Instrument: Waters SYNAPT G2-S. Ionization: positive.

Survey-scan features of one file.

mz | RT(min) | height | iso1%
110.009 | 0.46 | 6.6e4 | 16
198.940 | 0.46 | 6.0e4 | -
129.015 | 0.46 | 4.5e4 | -
268.948 | 0.46 | 1.9e4 | -
185.961 | 0.46 | 1.7e4 | -
303.027 | 0.46 | 1.4e4 | -
309.166 | 0.48 | 1.9e4 | -
143.082 | 0.55 | 1.4e5 | -
381.079 | 0.55 | 9.3e4 | 11
162.112 | 0.55 | 8.8e4 | -
203.150 | 0.55 | 2.3e4 | -
118.086 | 0.55 | 1.9e4 | -
705.184 | 0.55 | 1.5e4 | 26
225.123 | 0.55 | 1.3e4 | -
141.066 | 0.55 | 1.1e4 | -
144.102 | 0.57 | 3.1e6 | -
365.105 | 0.57 | 4.9e4 | 12
543.131 | 0.57 | 2.2e4 | 19
198.087 | 0.57 | 1.7e4 | -
527.157 | 0.57 | 1.1e4 | 15
189.123 | 0.57 | 1.0e4 | -
127.050 | 0.59 | 2.7e4 | -
140.071 | 0.59 | 2.3e4 | -
259.093 | 0.59 | 2.1e4 | -
170.092 | 0.59 | 1.0e4 | -
286.140 | 0.61 | 4.2e4 | -
212.103 | 0.61 | 3.7e4 | 10
128.107 | 0.61 | 1.4e4 | -
123.055 | 0.61 | 1.2e4 | -
189.087 | 0.61 | 1.1e4 | -
110.060 | 0.61 | 9.5e3 | -
160.133 | 0.63 | 6.0e4 | 8
211.069 | 0.63 | 2.8e4 | -
130.050 | 0.63 | 2.5e4 | -
217.129 | 0.63 | 2.4e4 | -
173.092 | 0.63 | 1.6e4 | -
114.055 | 0.63 | 1.5e4 | -
174.087 | 0.63 | 1.4e4 | -
146.092 | 0.64 | 7.3e4 | -
136.062 | 0.64 | 1.4e4 | -
